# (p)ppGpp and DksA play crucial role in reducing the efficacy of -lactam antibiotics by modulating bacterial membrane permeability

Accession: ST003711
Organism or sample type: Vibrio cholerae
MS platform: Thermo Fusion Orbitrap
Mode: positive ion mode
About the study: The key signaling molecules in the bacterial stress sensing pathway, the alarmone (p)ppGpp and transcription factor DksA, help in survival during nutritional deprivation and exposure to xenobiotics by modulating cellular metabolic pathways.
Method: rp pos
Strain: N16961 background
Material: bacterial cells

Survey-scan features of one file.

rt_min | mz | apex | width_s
6.22 | 265.2527 | 7.5e3 | 195
6.22 | 284.9286 | 7.2e3 | 35
6.22 | 332.2797 | 6.4e3 | 37
6.22 | 307.1123 | 5.9e3 | 60
6.22 | 211.1329 | 5.7e3 | 37
6.22 | 134.0380 | 5.1e3 | 9
6.22 | 165.1387 | 4.8e3 | 37
6.25 | 215.0890 | 1.6e4 | 9
6.25 | 161.9814 | 1.3e4 | 259
6.25 | 164.1363 | 5.1e3 | 23
6.25 | 95.0605 | 4.5e3 | 44
6.25 | 122.9296 | 4.4e3 | 21
6.25 | 168.9804 | 4.1e3 | 11
6.28 | 373.0379 | 2.9e4 | 9
6.28 | 368.0825 | 1.6e4 | 11
6.28 | 82.9450 | 4.3e3 | 9
6.28 | 117.0547 | 4.2e3 | 27
6.31 | 467.1021 | 2.3e4 | 468
6.31 | 165.0910 | 1.7e4 | 43
6.31 | 417.2343 | 1.6e4 | 7
6.31 | 299.0794 | 5.6e3 | 7
6.31 | 278.2327 | 5.6e3 | 9
6.31 | 172.9770 | 5.3e3 | 21
6.31 | 181.0838 | 5.2e3 | 27
6.34 | 216.1288 | 5.8e3 | 30
6.34 | 153.0071 | 5.2e3 | 11
6.34 | 250.2013 | 5.0e3 | 18
6.34 | 165.1638 | 4.3e3 | 11
6.37 | 417.5493 | 1.8e4 | 12
6.37 | 429.2346 | 1.6e4 | 11
6.37 | 131.9614 | 5.5e3 | 25
6.37 | 185.0057 | 5.1e3 | 30
6.40 | 245.1860 | 4.1e4 | 7
6.40 | 167.0131 | 4.1e4 | 252
6.40 | 171.1016 | 1.0e4 | 254
6.40 | 271.1709 | 6.5e3 | 7
6.40 | 209.1155 | 4.8e3 | 23
6.40 | 313.1988 | 4.6e3 | 18
6.43 | 257.1359 | 5.8e3 | 87
6.43 | 212.0530 | 5.3e3 | 55
6.43 | 133.9594 | 5.0e3 | 43
6.46 | 450.2166 | 4.1e4 | 5
6.46 | 181.0287 | 2.6e4 | 213
6.46 | 478.1463 | 1.1e4 | 300
6.46 | 227.2370 | 5.9e3 | 44
6.46 | 144.1101 | 4.1e3 | 34
6.46 | 115.0870 | 4.0e3 | 12
6.49 | 153.0339 | 2.7e4 | 252
6.49 | 130.0863 | 9.7e3 | 326
6.49 | 164.9792 | 6.1e3 | 43
6.49 | 179.1052 | 5.3e3 | 41
6.49 | 160.0969 | 4.7e3 | 14
6.49 | 277.2139 | 3.8e3 | 18
6.52 | 316.2232 | 1.9e4 | 7
6.52 | 169.0860 | 1.9e4 | 27
6.52 | 273.0945 | 1.5e4 | 7
6.52 | 191.0679 | 1.0e4 | 16
6.52 | 520.1392 | 7.8e3 | 34
6.52 | 165.1274 | 6.7e3 | 115
6.52 | 83.0493 | 6.2e3 | 11
6.52 | 136.1050 | 6.0e3 | 85
6.52 | 383.1677 | 5.1e3 | 18
6.52 | 213.0006 | 4.4e3 | 16
6.52 | 203.1067 | 4.3e3 | 18
6.52 | 103.0060 | 3.9e3 | 7
6.55 | 149.0962 | 6.6e3 | 144
6.55 | 282.2792 | 6.6e3 | 112
6.55 | 82.9450 | 4.7e3 | 16
6.55 | 138.9895 | 4.5e3 | 18
6.55 | 220.1778 | 4.2e3 | 9
6.58 | 344.2280 | 4.3e4 | 7
6.58 | 349.1834 | 3.6e4 | 7
6.58 | 148.9758 | 3.4e4 | 20
6.58 | 327.2014 | 3.1e4 | 5
6.58 | 217.1070 | 8.3e3 | 25
6.58 | 168.0080 | 7.1e3 | 149
6.61 | 360.2130 | 3.1e4 | 9
6.61 | 377.1419 | 1.3e4 | 7
6.61 | 112.0758 | 5.8e3 | 37
6.61 | 242.2196 | 5.4e3 | 78
6.61 | 179.1051 | 5.0e3 | 57
6.61 | 223.0960 | 5.0e3 | 25
6.61 | 235.1905 | 4.4e3 | 14
6.61 | 285.2789 | 4.3e3 | 18
6.63 | 165.0523 | 9.4e3 | 35
6.63 | 152.0165 | 5.5e3 | 92
6.63 | 299.0794 | 4.9e3 | 25
6.66 | 334.1761 | 2.5e4 | 7
6.66 | 193.0836 | 8.3e3 | 14
6.66 | 241.2048 | 6.9e3 | 34
6.66 | 173.9849 | 6.8e3 | 37
6.66 | 226.1591 | 6.1e3 | 80
6.66 | 163.0182 | 4.9e3 | 21
6.66 | 267.1955 | 4.5e3 | 16
6.69 | 621.8421 | 1.2e4 | 7
6.69 | 455.4072 | 1.1e4 | 147
6.69 | 116.1071 | 1.0e4 | 83
6.69 | 151.0753 | 7.1e3 | 39
6.69 | 233.1538 | 6.2e3 | 14
6.69 | 234.9462 | 6.1e3 | 27
